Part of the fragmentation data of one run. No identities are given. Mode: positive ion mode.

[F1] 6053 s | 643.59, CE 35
strong (>30%): 335.30 336.28 625.39
medium (5-30%): 308.32 569.27 583.31 584.56 596.50 597.62 599.19 601.43
weak (<5%): 337.36 412.37 611.16

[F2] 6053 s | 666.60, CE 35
strong (>30%): 287.05 535.09 649.42
medium (5-30%): 341.20 389.25 406.79 415.21 417.35 593.19 608.27 618.52 621.10 631.20 650.58

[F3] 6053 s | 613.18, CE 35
strong (>30%): 355.04 356.06 357.04 358.03
medium (5-30%): 220.99 266.93 268.01 269.02 269.98 281.02 282.08 283.03 579.76 595.42

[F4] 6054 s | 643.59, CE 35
strong (>30%): 335.36 336.28 337.47 608.52 626.42
medium (5-30%): 297.06 300.30 309.02 327.27 432.58 485.35 580.36 610.38 627.10

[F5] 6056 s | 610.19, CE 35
strong (>30%): 355.07 356.06 357.09
medium (5-30%): 221.14 266.91 267.99 268.99 281.13 282.09 283.06
weak (<5%): 373.01 578.91

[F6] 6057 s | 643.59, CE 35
strong (>30%): 335.37 336.40
medium (5-30%): 308.41 555.45 607.09 625.35 626.23
weak (<5%): 611.32 643.53

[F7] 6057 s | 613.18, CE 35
strong (>30%): 355.04 356.02 357.03 358.05
medium (5-30%): 221.17 267.22 268.04 269.02 270.05 281.06 282.04 283.01 305.25 595.42

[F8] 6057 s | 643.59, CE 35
strong (>30%): 335.40 336.40 337.50 626.51
medium (5-30%): 308.54 313.66 429.28 438.43 454.65 523.18 584.44 595.28 608.45 627.27

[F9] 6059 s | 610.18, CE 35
strong (>30%): 355.08
medium (5-30%): 221.09 267.07 281.07
weak (<5%): 370.94

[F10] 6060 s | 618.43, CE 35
strong (>30%): 352.22 538.43 600.41
medium (5-30%): 221.09 309.47 325.34 336.60 365.30 378.36 389.21 472.43 525.56 526.47 599.52

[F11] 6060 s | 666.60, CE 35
strong (>30%): 287.03 535.13 649.50
medium (5-30%): 351.26 389.28 406.49 457.34 491.47 581.19 609.30 611.39 621.36 631.32 635.65

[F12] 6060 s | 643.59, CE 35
strong (>30%): 335.36
medium (5-30%): 308.35 336.46 583.21 625.40 626.09
weak (<5%): 411.07 573.30 611.25

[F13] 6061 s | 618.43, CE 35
strong (>30%): 352.26 353.31 539.35 601.47
medium (5-30%): 309.33 311.33 379.59 437.37 463.27 473.46 491.28 538.33 559.54 583.30

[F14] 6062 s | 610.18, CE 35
strong (>30%): 355.05
medium (5-30%): 266.96 281.08
weak (<5%): 221.00 370.98

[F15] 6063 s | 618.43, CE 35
strong (>30%): 352.28 538.41 600.42
medium (5-30%): 221.02 310.48 325.30 335.24 365.29 378.32 389.36 472.19 526.35 599.59 603.40

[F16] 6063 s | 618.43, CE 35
strong (>30%): 352.22 353.31 539.40 601.47
medium (5-30%): 208.18 247.11 311.14 390.35 391.18 491.21 527.42 559.42 583.47 600.53

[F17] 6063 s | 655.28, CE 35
strong (>30%): 595.32 613.31
weak (<5%): 622.40

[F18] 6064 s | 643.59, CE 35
strong (>30%): 335.39 336.39 337.38 626.57 627.51
medium (5-30%): 282.90 308.72 340.66 417.39 523.23 565.54 568.37 609.65 612.93

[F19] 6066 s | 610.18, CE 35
strong (>30%): 355.02
medium (5-30%): 221.10 266.96 281.09 370.96

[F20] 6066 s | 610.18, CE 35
strong (>30%): 355.06 356.14
medium (5-30%): 221.00 267.01 268.05 281.11 282.13
weak (<5%): 370.92 371.96

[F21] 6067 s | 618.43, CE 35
strong (>30%): 352.22 538.40 600.37
medium (5-30%): 221.22 309.26 329.21 365.34 391.40 437.35 472.20 526.39 559.23 582.63 599.61

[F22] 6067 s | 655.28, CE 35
strong (>30%): 595.35 613.27

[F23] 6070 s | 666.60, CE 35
strong (>30%): 241.38 498.40 610.40 620.57 630.32 634.52 648.39 649.04
medium (5-30%): 324.35 411.21 535.16 576.53 592.35 631.01

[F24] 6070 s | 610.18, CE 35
strong (>30%): 355.05 356.05
medium (5-30%): 267.00 268.02 281.07 282.10 370.96
weak (<5%): 221.00 372.00

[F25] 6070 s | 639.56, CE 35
strong (>30%): 389.18 621.37
medium (5-30%): 369.21 371.21 387.07 407.02 579.32 580.38 595.36 596.32 597.29 607.45 611.62
weak (<5%): 373.30

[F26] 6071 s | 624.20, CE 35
strong (>30%): 355.07 563.40 605.46
medium (5-30%): 267.11 340.88 371.27 521.19 536.17 553.30 564.42 587.37 592.50 595.43 606.57

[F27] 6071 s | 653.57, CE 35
strong (>30%): 383.28 634.91 635.54
medium (5-30%): 187.06 201.07 215.15 243.12 265.15 355.24 369.24 371.35 389.26 401.17 604.44

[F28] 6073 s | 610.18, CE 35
strong (>30%): 355.06 356.03
medium (5-30%): 221.02 266.98 267.98 281.09
weak (<5%): 282.06 370.98

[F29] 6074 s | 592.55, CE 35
strong (>30%): 574.58
medium (5-30%): 330.32 592.41
weak (<5%): 575.60

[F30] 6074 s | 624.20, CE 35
strong (>30%): 355.06 563.31 564.32 593.05 605.47 606.40
medium (5-30%): 267.04 371.18 535.42 553.09 567.32 587.34 588.56 594.31

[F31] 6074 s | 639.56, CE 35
strong (>30%): 389.24 621.36
medium (5-30%): 369.15 371.41 387.29 406.91 460.17 565.28 579.39 593.44 595.39 596.26 607.38 611.54

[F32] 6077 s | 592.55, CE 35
strong (>30%): 574.57
medium (5-30%): 330.24 592.37
weak (<5%): 575.55

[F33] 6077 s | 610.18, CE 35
strong (>30%): 355.06 356.04 357.03
medium (5-30%): 221.14 266.91 268.02 269.04 281.08 282.05 283.12 371.03 372.98
weak (<5%): 372.02 593.44

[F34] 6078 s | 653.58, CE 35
strong (>30%): 383.29 401.18 634.69 635.51
medium (5-30%): 201.02 215.01 232.87 323.26 355.30 369.30 389.32 407.07 439.15 599.54

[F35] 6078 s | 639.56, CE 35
strong (>30%): 621.32
medium (5-30%): 369.21 371.32 389.28 406.76 579.29 595.36 596.24 597.26 611.53

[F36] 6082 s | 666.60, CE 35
strong (>30%): 287.11 535.07 649.36
medium (5-30%): 389.32 403.14 406.96 411.44 415.22 417.33 435.28 597.07 618.06 635.36 639.70

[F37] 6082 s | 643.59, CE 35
strong (>30%): 335.42 336.38 625.46
medium (5-30%): 597.32 599.52 611.19
weak (<5%): 323.22 371.10 409.23 571.71 608.70 626.44

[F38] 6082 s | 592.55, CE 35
strong (>30%): 574.61
medium (5-30%): 330.29 575.53 592.42

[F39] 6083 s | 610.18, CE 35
strong (>30%): 355.05 356.08 357.04
medium (5-30%): 221.07 267.02 267.97 268.99 281.01 282.08 283.16
weak (<5%): 578.79 593.50 594.45

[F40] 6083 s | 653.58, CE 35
strong (>30%): 383.34 401.14 634.64 635.47
medium (5-30%): 201.05 215.05 219.04 355.10 369.35 371.30 373.35 389.12 406.81 439.41

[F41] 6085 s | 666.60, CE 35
strong (>30%): 287.13 649.33
medium (5-30%): 311.39 337.23 375.46 389.34 406.39 408.15 449.27 509.33 535.30 581.04 607.62 631.54

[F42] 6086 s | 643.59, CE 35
strong (>30%): 335.34
medium (5-30%): 308.33 336.28 372.31 607.82 625.43 626.48
weak (<5%): 583.39

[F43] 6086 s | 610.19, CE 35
strong (>30%): 355.07 356.06 357.03
medium (5-30%): 221.09 266.94 268.00 269.04 281.03 282.11 283.14 372.94 578.92 593.45

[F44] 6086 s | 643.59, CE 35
strong (>30%): 335.37 336.47 626.59 627.47
medium (5-30%): 191.03 310.73 337.38 372.77 455.22 480.83 510.57 523.25 591.50 608.61

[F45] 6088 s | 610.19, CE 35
strong (>30%): 355.02
medium (5-30%): 221.02 266.96 281.06
weak (<5%): 371.01

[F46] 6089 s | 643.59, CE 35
strong (>30%): 335.33
medium (5-30%): 308.47 336.49 625.34
weak (<5%): 607.35 611.30 626.22

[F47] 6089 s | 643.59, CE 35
strong (>30%): 335.36 336.43 337.50 626.43 627.40
medium (5-30%): 281.20 292.58 308.15 591.00 600.40 601.30 609.47 616.20 625.46

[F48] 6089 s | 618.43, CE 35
strong (>30%): 352.37 538.45 600.41
medium (5-30%): 309.22 325.23 336.43 351.72 389.43 472.36 525.46 526.37 537.81 582.40 599.53

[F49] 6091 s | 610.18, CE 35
strong (>30%): 355.04
medium (5-30%): 220.96 266.99 281.01
weak (<5%): 370.99

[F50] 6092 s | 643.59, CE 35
strong (>30%): 335.47 336.45 626.28 627.48
medium (5-30%): 308.37 309.33 362.24 469.29 586.67 598.39 600.29 601.32 613.10 616.17

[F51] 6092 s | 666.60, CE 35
strong (>30%): 535.97 622.55 650.35
medium (5-30%): 283.25 310.34 311.40 417.43 466.19 536.88 580.19 609.37 632.40 637.52 651.15

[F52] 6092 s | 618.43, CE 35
strong (>30%): 352.37 538.30 599.65 600.50
medium (5-30%): 221.19 309.35 310.49 311.29 325.42 379.43 391.29 472.37 526.43 559.55

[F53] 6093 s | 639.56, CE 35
strong (>30%): 282.29 333.45 389.41 594.61 611.47 621.56 622.51
medium (5-30%): 371.23 372.31 388.51 390.40 407.65 608.33 612.51

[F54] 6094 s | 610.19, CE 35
strong (>30%): 355.07
medium (5-30%): 221.01 266.99 281.04
weak (<5%): 371.01

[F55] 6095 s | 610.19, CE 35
strong (>30%): 355.07 356.01
medium (5-30%): 221.10 267.00 268.06 281.06 282.06 370.78 592.57 593.52
weak (<5%): 372.03 577.71

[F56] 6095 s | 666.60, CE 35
strong (>30%): 622.59 650.30 651.21
medium (5-30%): 310.28 327.42 389.17 390.38 416.46 418.32 440.65 604.71 619.40 633.48 636.53

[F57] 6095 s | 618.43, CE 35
strong (>30%): 352.33 538.32 599.94 600.65
medium (5-30%): 221.08 225.23 309.02 309.82 310.81 325.30 335.38 365.24 472.36 582.23

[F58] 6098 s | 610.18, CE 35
strong (>30%): 355.03 356.02
medium (5-30%): 221.02 266.94 268.02 281.04 282.02 592.42 593.57
weak (<5%): 371.00 577.92

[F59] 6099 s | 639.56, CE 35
strong (>30%): 389.33 621.47
medium (5-30%): 371.28 373.15 387.21 406.83 429.82 596.25 607.40 611.58 620.80
weak (<5%): 388.65

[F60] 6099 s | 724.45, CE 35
strong (>30%): 443.20 623.30 679.47 705.52 706.54
medium (5-30%): 521.38 551.22 591.45 622.63 663.35 664.06 677.61 688.68 689.45

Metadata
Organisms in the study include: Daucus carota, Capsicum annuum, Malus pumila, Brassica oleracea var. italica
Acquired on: LTQ-FT (Thermo Fisher Scientific)
This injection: isolate: KDRI2022_SE62_KP008; organism: Capsicum annuum; tissue: fruit
Dataset: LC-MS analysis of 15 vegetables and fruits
